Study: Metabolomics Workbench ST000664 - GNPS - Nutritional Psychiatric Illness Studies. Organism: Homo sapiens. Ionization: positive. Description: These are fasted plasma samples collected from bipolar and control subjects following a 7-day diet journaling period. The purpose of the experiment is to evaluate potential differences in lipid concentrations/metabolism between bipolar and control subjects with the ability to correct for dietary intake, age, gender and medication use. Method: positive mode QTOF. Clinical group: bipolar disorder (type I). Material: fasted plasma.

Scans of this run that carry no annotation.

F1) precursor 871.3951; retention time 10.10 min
261.2208: I = 99
313.2729: I = 46
337.2725: I = 47
571.4694: I = 116
572.4744: I = 109
573.4853: I = 1000
574.4886: I = 819
575.5002: I = 842
576.5041: I = 747
597.4851: I = 771
598.4890: I = 734
599.5005: I = 349
600.5038: I = 361
601.5159: I = 47
602.5181: I = 50
836.7159: I = 115
853.7233: I = 249
854.7267: I = 698

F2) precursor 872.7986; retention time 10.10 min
261.2207: I = 66
262.2242: I = 59
263.2339: I = 46
572.4731: I = 104
573.4827: I = 357
574.4886: I = 799
575.4937: I = 1000
576.5043: I = 693
577.5070: I = 728
597.4857: I = 172
598.4894: I = 623
599.4933: I = 820
600.5044: I = 276
601.5078: I = 352
603.5206: I = 48
837.7186: I = 140
855.7308: I = 939
869.9482: I = 46

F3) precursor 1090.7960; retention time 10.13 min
184.0707: I = 34
195.0375: I = 214
237.0824: I = 1000
238.0879: I = 167
870.7549: I = 34
875.7077: I = 48
896.7237: I = 60
896.7568: I = 35
901.7329: I = 61
902.7491: I = 49
925.7052: I = 90
926.6922: I = 44
926.7254: I = 281
1007.5383: I = 37
1025.5953: I = 37
1073.6614: I = 160
1073.7140: I = 74
1090.8080: I = 247

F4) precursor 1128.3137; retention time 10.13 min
147.0662: I = 6
207.0323: I = 5
221.0828: I = 27
266.9966: I = 6
281.0505: I = 39
295.1014: I = 13
299.0565: I = 8
341.0169: I = 22
355.0682: I = 109
369.1207: I = 11
415.0303: I = 7
429.0885: I = 124
503.1052: I = 37
577.1258: I = 12
1111.2625: I = 21
1111.3015: I = 14
1128.3066: I = 1000

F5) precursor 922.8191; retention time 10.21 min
287.2371: I = 80
295.2424: I = 68
313.2565: I = 228
337.2739: I = 109
339.2890: I = 79
575.5003: I = 939
576.5054: I = 82
577.5100: I = 98
599.5014: I = 94
601.5157: I = 888
603.5311: I = 81
623.5010: I = 391
625.5156: I = 1000
649.5161: I = 928
651.5306: I = 77
887.7429: I = 84
905.7536: I = 945
919.8149: I = 71

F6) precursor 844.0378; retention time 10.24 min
184.0727: I = 558
250.2556: I = 338
544.5292: I = 561
544.5519: I = 561
546.5560: I = 1000
547.4702: I = 963
572.5335: I = 320
573.4872: I = 422
575.4962: I = 359
577.5009: I = 437
577.5261: I = 360
578.5269: I = 347
599.5041: I = 419
603.5230: I = 368
785.5922: I = 420
786.5939: I = 615
826.7880: I = 522
826.8190: I = 461

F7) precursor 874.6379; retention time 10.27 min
263.2365: I = 52
264.2396: I = 38
573.4840: I = 91
574.4883: I = 265
575.4973: I = 639
576.5031: I = 1000
577.5063: I = 956
578.5188: I = 182
579.5226: I = 179
599.5003: I = 276
600.5035: I = 799
601.5070: I = 845
602.5197: I = 142
603.5219: I = 165
839.7352: I = 89
856.7401: I = 56
857.7460: I = 732
871.9563: I = 46

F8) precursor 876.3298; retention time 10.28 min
263.2363: I = 26
573.4863: I = 33
574.4919: I = 87
575.4933: I = 312
576.5035: I = 596
577.5071: I = 1000
578.5107: I = 834
579.5157: I = 265
580.5245: I = 79
599.4984: I = 63
600.5050: I = 314
601.5074: I = 670
602.5111: I = 659
603.5181: I = 180
604.5248: I = 89
840.7449: I = 49
858.7491: I = 398
859.7531: I = 144

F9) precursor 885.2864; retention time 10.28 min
264.2699: I = 78
563.5032: I = 238
564.5034: I = 76
577.5135: I = 49
580.8273: I = 458
581.8323: I = 253
586.5855: I = 119
587.5036: I = 82
588.5010: I = 59
599.4947: I = 91
611.5040: I = 83
612.8873: I = 286
613.8939: I = 91
866.8297: I = 465
867.7335: I = 60
867.8210: I = 172
868.7571: I = 67
885.2850: I = 1000

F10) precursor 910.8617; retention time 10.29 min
264.2679: I = 131
313.2629: I = 69
563.5012: I = 250
575.5013: I = 106
577.5146: I = 426
589.5153: I = 471
599.4977: I = 104
601.5124: I = 132
603.5253: I = 67
611.4973: I = 382
612.6035: I = 201
613.5154: I = 176
623.4979: I = 94
625.5135: I = 150
637.5152: I = 313
651.5327: I = 128
892.8419: I = 1000
893.7537: I = 499

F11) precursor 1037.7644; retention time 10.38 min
116.9683: I = 25
195.0357: I = 809
575.5134: I = 17
879.7324: I = 168
903.7259: I = 47
955.7564: I = 98
977.6900: I = 26
1037.7590: I = 1000

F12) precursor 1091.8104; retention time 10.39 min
184.0720: I = 146
195.0364: I = 276
237.0825: I = 1000
259.0616: I = 102
260.0623: I = 84
261.1108: I = 115
848.7561: I = 241
849.7645: I = 216
853.7155: I = 611
853.7468: I = 96
854.7208: I = 307
855.7248: I = 795
903.7236: I = 81
927.7412: I = 188
929.7418: I = 320
1031.7104: I = 183
1074.7272: I = 190
1091.7946: I = 739

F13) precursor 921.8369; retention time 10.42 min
575.5013: I = 248
576.5035: I = 405
577.5116: I = 126
603.5325: I = 103
604.5311: I = 278
605.5475: I = 105
613.8898: I = 115
613.9166: I = 64
614.8938: I = 739
615.8928: I = 902
616.8978: I = 1000
617.8986: I = 128
624.4874: I = 75
648.5048: I = 124
853.7299: I = 114
903.7500: I = 122
904.7131: I = 95
904.7442: I = 67

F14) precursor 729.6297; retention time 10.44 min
59.0628: I = 234
184.0778: I = 73
729.6237: I = 1000

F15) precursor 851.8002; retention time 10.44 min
240.2396: I = 20
549.4832: I = 41
550.4891: I = 162
551.4935: I = 370
552.5001: I = 490
553.5074: I = 480
554.5091: I = 361
575.4999: I = 114
576.5043: I = 501
577.5076: I = 1000
578.5119: I = 917
579.5220: I = 203
580.5260: I = 139
604.5281: I = 24
605.5403: I = 46
606.5408: I = 45
834.7509: I = 55

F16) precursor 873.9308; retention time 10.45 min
263.2372: I = 41
265.2532: I = 25
313.2728: I = 29
551.5005: I = 41
552.5068: I = 65
573.4827: I = 28
574.4930: I = 63
575.5007: I = 1000
576.5044: I = 345
577.5159: I = 831
578.5162: I = 41
599.4980: I = 127
600.5038: I = 286
601.5168: I = 954
602.5233: I = 43
603.5314: I = 53
856.7421: I = 160
857.7506: I = 104

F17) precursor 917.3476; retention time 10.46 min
610.8804: I = 20
611.8766: I = 161
612.8816: I = 1000
613.8885: I = 732
614.8921: I = 100
917.3386: I = 857

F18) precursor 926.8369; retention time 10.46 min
287.2367: I = 109
288.2388: I = 104
577.5123: I = 135
578.5192: I = 339
579.5220: I = 279
601.5162: I = 185
603.5291: I = 391
604.5354: I = 946
605.5386: I = 1000
624.4999: I = 273
625.5079: I = 418
626.5168: I = 319
627.5254: I = 651
628.5324: I = 265
629.5407: I = 516
652.5364: I = 169
653.5370: I = 235
909.7778: I = 957

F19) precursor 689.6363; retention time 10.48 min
147.1174: I = 25
161.1327: I = 31
369.3512: I = 765
370.3545: I = 1000
672.5715: I = 21

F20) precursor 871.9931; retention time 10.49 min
252.2643: I = 44
551.5057: I = 42
572.5719: I = 368
573.4808: I = 183
573.5043: I = 93
574.4868: I = 209
574.5928: I = 193
575.5036: I = 1000
576.5048: I = 166
577.5119: I = 112
598.4783: I = 118
599.5008: I = 831
600.5091: I = 88
601.5158: I = 121
813.6710: I = 77
854.7444: I = 145
854.8596: I = 73
855.7392: I = 283

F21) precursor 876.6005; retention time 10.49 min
263.2362: I = 43
264.2404: I = 37
265.2510: I = 31
266.2571: I = 21
575.5021: I = 365
576.5054: I = 928
577.5099: I = 1000
578.5200: I = 880
579.5232: I = 793
601.5176: I = 340
602.5206: I = 985
603.5235: I = 992
604.5360: I = 65
605.5383: I = 81
841.7542: I = 51
858.7584: I = 26
859.7630: I = 304
873.9669: I = 42

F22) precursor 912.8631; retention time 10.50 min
264.2680: I = 145
591.5323: I = 275
599.5014: I = 40
607.8496: I = 64
608.8606: I = 214
609.8645: I = 238
610.8702: I = 197
611.8749: I = 121
612.6082: I = 50
612.8813: I = 84
613.5165: I = 95
614.6198: I = 153
615.5349: I = 61
625.5182: I = 95
630.6127: I = 39
639.5322: I = 42
894.8607: I = 1000
895.7664: I = 118

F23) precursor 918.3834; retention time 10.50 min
611.9049: I = 32
612.8838: I = 242
613.8881: I = 1000
614.8961: I = 244

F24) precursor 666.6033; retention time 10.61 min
135.1154: I = 38
147.1154: I = 27
148.1192: I = 22
161.1307: I = 21
162.1348: I = 31
201.1662: I = 34
218.2012: I = 23
229.1969: I = 40
243.2045: I = 21
258.2260: I = 22
367.3393: I = 40
368.3430: I = 77
369.3484: I = 470
370.3538: I = 1000
371.3587: I = 720
666.6082: I = 564

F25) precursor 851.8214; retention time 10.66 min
239.2361: I = 22
550.4893: I = 30
551.5014: I = 496
552.5042: I = 749
577.5170: I = 667
578.5197: I = 1000
580.5344: I = 23
834.7562: I = 36
849.0449: I = 22

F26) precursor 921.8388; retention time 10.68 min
59.0628: I = 27
265.2514: I = 30
339.2879: I = 19
575.4962: I = 44
576.4958: I = 16
577.5154: I = 118
578.5153: I = 29
601.5149: I = 192
603.5297: I = 242
604.5355: I = 23
605.5443: I = 209
629.5454: I = 110
867.7684: I = 24
877.8027: I = 30
902.8080: I = 32
903.8768: I = 17
904.8880: I = 18
921.8288: I = 1000

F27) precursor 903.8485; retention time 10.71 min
265.2524: I = 22
575.5004: I = 20
576.5039: I = 37
577.5158: I = 26
578.5192: I = 45
601.5164: I = 295
602.5203: I = 528
603.5316: I = 664
604.5344: I = 1000
605.5482: I = 249
606.5507: I = 454
629.5472: I = 41
630.5516: I = 102
868.7797: I = 23
886.7899: I = 168
900.9111: I = 30

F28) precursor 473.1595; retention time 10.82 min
116.9679: I = 143
134.9793: I = 27
195.0355: I = 721
237.0827: I = 1000
279.0923: I = 113
473.1604: I = 139

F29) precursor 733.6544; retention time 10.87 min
59.0634: I = 209
59.0850: I = 10
184.0733: I = 39
185.0798: I = 11
369.3493: I = 41
409.3817: I = 16
410.3815: I = 26
410.3981: I = 13
462.2443: I = 12
522.2974: I = 13
674.5887: I = 59
733.6586: I = 1000

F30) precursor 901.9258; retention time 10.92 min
252.2691: I = 25
578.5356: I = 20
580.5383: I = 52
599.5001: I = 78
600.5000: I = 157
601.5159: I = 454
602.5172: I = 1000
602.6166: I = 415
603.5314: I = 318
604.5362: I = 587
604.6396: I = 24
627.5315: I = 40
628.5376: I = 74
630.5464: I = 20
866.7710: I = 35
884.7729: I = 246
884.8752: I = 126

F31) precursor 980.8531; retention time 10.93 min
287.2365: I = 21
339.2859: I = 24
599.4941: I = 17
603.5220: I = 25
623.4984: I = 32
629.5366: I = 23
631.5643: I = 53
633.5754: I = 70
635.6039: I = 18
659.5936: I = 104
661.6135: I = 30
679.5739: I = 42
681.5884: I = 33
683.5880: I = 22
786.5995: I = 197
963.8052: I = 43
963.8377: I = 57
980.8588: I = 1000

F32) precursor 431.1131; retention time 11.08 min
116.9682: I = 149
134.9786: I = 33
195.0352: I = 665
237.0821: I = 1000
431.1099: I = 88

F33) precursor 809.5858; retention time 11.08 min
161.1329: I = 26
184.0727: I = 58
321.2096: I = 144
339.2216: I = 33
369.3504: I = 429
381.2303: I = 129
626.5175: I = 29
626.5787: I = 30
749.5718: I = 981
750.5019: I = 37
750.5784: I = 101
767.5584: I = 34
767.5851: I = 49
809.5886: I = 1000

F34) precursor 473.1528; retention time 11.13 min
116.9680: I = 137
152.9900: I = 35
195.0356: I = 877
232.9697: I = 33
237.0829: I = 1000
279.0919: I = 109
473.1587: I = 180

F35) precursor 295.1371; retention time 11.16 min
116.9680: I = 538
134.9783: I = 71
152.9888: I = 23
195.0359: I = 975
237.0837: I = 1000
295.1369: I = 38

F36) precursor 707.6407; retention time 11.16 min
59.0626: I = 615
184.0729: I = 104
195.0377: I = 15
647.5457: I = 28
648.5355: I = 56
707.6459: I = 1000

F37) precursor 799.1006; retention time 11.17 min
217.0171: I = 561
393.0386: I = 33
411.0456: I = 1000
587.0432: I = 23
605.0760: I = 385
799.0926: I = 124

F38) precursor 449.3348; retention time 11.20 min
59.0628: I = 1000
116.9711: I = 56
195.0385: I = 266
196.0445: I = 27
197.0374: I = 54
213.1687: I = 75
449.3354: I = 633

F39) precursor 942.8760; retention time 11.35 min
369.3486: I = 21
575.5026: I = 17
577.5125: I = 12
599.5026: I = 52
601.5130: I = 40
603.5316: I = 14
619.5931: I = 13
643.5997: I = 279
645.6144: I = 607
647.6323: I = 73
669.6144: I = 184
671.6306: I = 61
925.8568: I = 249
942.8742: I = 1000

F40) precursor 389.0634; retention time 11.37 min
116.9678: I = 293
134.9788: I = 45
195.0360: I = 1000
371.0542: I = 228
389.0660: I = 75

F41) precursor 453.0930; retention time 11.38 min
217.0166: I = 330
259.0650: I = 1000
392.9755: I = 36
453.0966: I = 307

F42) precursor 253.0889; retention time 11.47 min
59.0632: I = 450
88.9376: I = 28
114.9525: I = 27
116.9685: I = 757
134.9789: I = 63
152.9889: I = 25
195.0361: I = 1000
253.0889: I = 118

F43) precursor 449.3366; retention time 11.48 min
59.0630: I = 1000
195.0374: I = 225
196.0355: I = 32
197.0421: I = 29
255.0958: I = 85
269.0407: I = 26
272.9737: I = 33
369.2947: I = 23
389.1997: I = 72
405.0295: I = 51
414.3044: I = 48
432.3637: I = 43
449.3400: I = 821

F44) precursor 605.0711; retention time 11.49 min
217.0180: I = 1000
411.0460: I = 962
605.0798: I = 104

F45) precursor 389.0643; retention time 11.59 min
116.9680: I = 266
134.9775: I = 39
195.0358: I = 1000
371.0524: I = 209
389.0636: I = 62

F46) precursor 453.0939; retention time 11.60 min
217.0168: I = 314
259.0650: I = 1000
453.0945: I = 257

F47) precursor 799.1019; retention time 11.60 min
217.0175: I = 576
393.0355: I = 27
411.0454: I = 1000
587.0608: I = 38
605.0722: I = 306
799.0998: I = 164

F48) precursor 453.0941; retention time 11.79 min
217.0175: I = 307
259.0644: I = 1000
453.0927: I = 316

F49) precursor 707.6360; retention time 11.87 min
59.0626: I = 390
184.0727: I = 118
195.0358: I = 52
195.0460: I = 31
217.0205: I = 51
411.0486: I = 20
452.8779: I = 32
513.3650: I = 34
603.2497: I = 37
647.2887: I = 19
647.5264: I = 38
649.4241: I = 38
649.4726: I = 63
672.5723: I = 116
677.4345: I = 19
690.3974: I = 39
690.5847: I = 105
707.6409: I = 1000

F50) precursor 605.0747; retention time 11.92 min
217.0179: I = 1000
411.0455: I = 926
605.0721: I = 111

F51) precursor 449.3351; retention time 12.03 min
59.0627: I = 796
116.9682: I = 38
195.0354: I = 134
196.0381: I = 44
197.0404: I = 35
238.9985: I = 17
254.0912: I = 20
254.9753: I = 18
255.0937: I = 38
272.9800: I = 16
388.9297: I = 17
388.9525: I = 17
449.3364: I = 1000

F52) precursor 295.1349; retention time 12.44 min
116.9682: I = 538
134.9787: I = 63
152.9890: I = 23
195.0360: I = 971
237.0829: I = 1000
295.1362: I = 40

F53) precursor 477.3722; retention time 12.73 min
59.0619: I = 595
195.0341: I = 226
217.0181: I = 159
223.0327: I = 92
224.9943: I = 62
232.9796: I = 71
237.0816: I = 55
259.0678: I = 120
283.2223: I = 151
365.1138: I = 74
372.9907: I = 89
417.0580: I = 242
417.0735: I = 100
442.3340: I = 119
459.0279: I = 77
460.2503: I = 55
460.2823: I = 94
477.3730: I = 1000

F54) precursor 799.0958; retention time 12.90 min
217.0174: I = 585
393.0349: I = 28
411.0458: I = 1000
587.0605: I = 43
605.0732: I = 296
799.1017: I = 178

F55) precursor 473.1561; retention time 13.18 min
116.9680: I = 163
134.9779: I = 30
195.0353: I = 783
237.0825: I = 1000
279.0927: I = 120
390.9724: I = 24
412.9692: I = 29
473.1553: I = 192

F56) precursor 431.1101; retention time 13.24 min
116.9679: I = 158
134.9778: I = 30
195.0357: I = 690
237.0827: I = 1000
431.1126: I = 90

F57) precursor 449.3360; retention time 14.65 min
59.0629: I = 879
116.9694: I = 25
195.0342: I = 119
196.0430: I = 50
197.0385: I = 54
217.0217: I = 27
238.9981: I = 55
254.0932: I = 27
254.9877: I = 25
255.0957: I = 57
272.9727: I = 26
330.9190: I = 37
359.1945: I = 21
361.0224: I = 21
388.9347: I = 40
389.0436: I = 18
390.9681: I = 23
449.3405: I = 1000

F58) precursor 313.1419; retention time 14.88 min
59.0630: I = 79
91.0549: I = 911
105.0287: I = 85
121.0298: I = 24
149.0231: I = 1000
187.0318: I = 36
205.0857: I = 251
226.9837: I = 43
239.0681: I = 33
269.0354: I = 87
296.1935: I = 54
296.2153: I = 24
313.1446: I = 319

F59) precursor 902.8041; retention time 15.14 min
601.5145: I = 28
602.5183: I = 20
603.5331: I = 824
605.5381: I = 17
605.5597: I = 20
885.7917: I = 19
902.8134: I = 1000

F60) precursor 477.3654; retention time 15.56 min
59.0623: I = 543
195.0351: I = 271
217.0155: I = 132
223.0244: I = 48
269.0369: I = 90
283.2256: I = 136
314.9912: I = 159
356.9400: I = 44
372.9417: I = 67
373.0278: I = 101
416.9283: I = 71
416.9855: I = 130
417.0220: I = 59
417.0544: I = 254
417.1589: I = 35
460.2759: I = 93
460.2971: I = 56
477.3656: I = 1000

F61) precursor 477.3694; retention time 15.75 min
59.0627: I = 617
195.0368: I = 210
217.0167: I = 162
223.0266: I = 61
241.1043: I = 58
259.0664: I = 50
283.2250: I = 58
314.9826: I = 83
314.9941: I = 72
315.1637: I = 78
356.9593: I = 47
416.9398: I = 38
416.9786: I = 205
417.0576: I = 282
432.9794: I = 39
442.3195: I = 53
460.2787: I = 202
477.3723: I = 1000

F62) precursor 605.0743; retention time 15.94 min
217.0172: I = 1000
411.0457: I = 844
605.0753: I = 118

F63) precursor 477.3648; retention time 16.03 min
59.0631: I = 718
195.0341: I = 281
217.0182: I = 88
223.0272: I = 94
283.2235: I = 69
313.0251: I = 53
314.9865: I = 158
315.1661: I = 59
356.9447: I = 42
372.9440: I = 108
374.9705: I = 43
389.0839: I = 59
416.9754: I = 243
416.9962: I = 167
417.0329: I = 46
417.0558: I = 281
460.2876: I = 240
477.3669: I = 1000

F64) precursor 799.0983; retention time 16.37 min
217.0174: I = 617
393.0345: I = 31
411.0461: I = 1000
587.0558: I = 76
605.0745: I = 327
799.1029: I = 188

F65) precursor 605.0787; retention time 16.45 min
217.0173: I = 1000
411.0455: I = 862
605.0754: I = 113

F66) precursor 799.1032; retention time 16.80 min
217.0175: I = 606
393.0364: I = 32
411.0463: I = 1000
587.0565: I = 71
605.0740: I = 304
781.0807: I = 23
799.1001: I = 194

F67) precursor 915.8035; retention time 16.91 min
59.0630: I = 55
253.0853: I = 17
563.4384: I = 11
579.9767: I = 11
721.4493: I = 23
721.4934: I = 111
793.8887: I = 19
801.7199: I = 13
830.5754: I = 41
833.6409: I = 46
853.9338: I = 13
855.8568: I = 13
857.6517: I = 20
857.7034: I = 17
857.7612: I = 13
898.3666: I = 14
912.8301: I = 21
915.8107: I = 1000

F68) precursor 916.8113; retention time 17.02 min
59.0635: I = 48
722.4844: I = 42
722.5129: I = 21
821.4689: I = 103
831.5855: I = 17
839.4610: I = 11
839.4916: I = 6
851.5157: I = 34
916.8102: I = 1000

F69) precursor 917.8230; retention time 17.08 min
59.0628: I = 65
253.1004: I = 5
822.4771: I = 10
882.5679: I = 17
917.8212: I = 1000

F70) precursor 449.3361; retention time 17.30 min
59.0624: I = 988
195.0347: I = 99
196.0390: I = 51
213.1036: I = 40
221.0032: I = 38
255.0926: I = 36
272.9759: I = 48
328.9641: I = 43
360.9655: I = 42
361.0275: I = 48
363.9594: I = 36
368.3393: I = 47
373.0574: I = 39
388.9330: I = 45
388.9962: I = 40
406.9418: I = 51
414.3282: I = 50
449.3338: I = 1000

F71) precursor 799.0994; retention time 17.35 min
217.0173: I = 591
393.0344: I = 27
411.0459: I = 1000
587.0579: I = 69
605.0737: I = 322
781.0893: I = 28
799.1026: I = 203

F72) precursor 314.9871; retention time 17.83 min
59.0631: I = 27
86.0980: I = 33
98.9752: I = 71
116.9681: I = 71
149.0610: I = 18
176.9497: I = 38
194.9595: I = 137
195.0341: I = 73
217.0174: I = 123
232.9911: I = 218
236.9782: I = 28
242.1882: I = 19
254.9743: I = 269
256.9762: I = 119
272.9692: I = 42
298.2493: I = 21
298.2742: I = 15
314.9859: I = 1000

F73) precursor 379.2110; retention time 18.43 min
98.9765: I = 30
149.0244: I = 68
154.9335: I = 93
172.9438: I = 66
196.9430: I = 93
198.9617: I = 24
214.9540: I = 1000
216.9530: I = 45
232.9639: I = 106
256.9639: I = 300
257.0014: I = 119
257.9679: I = 51
258.9628: I = 317
274.9754: I = 45
275.0098: I = 86
276.9552: I = 23
276.9752: I = 30
318.9944: I = 79
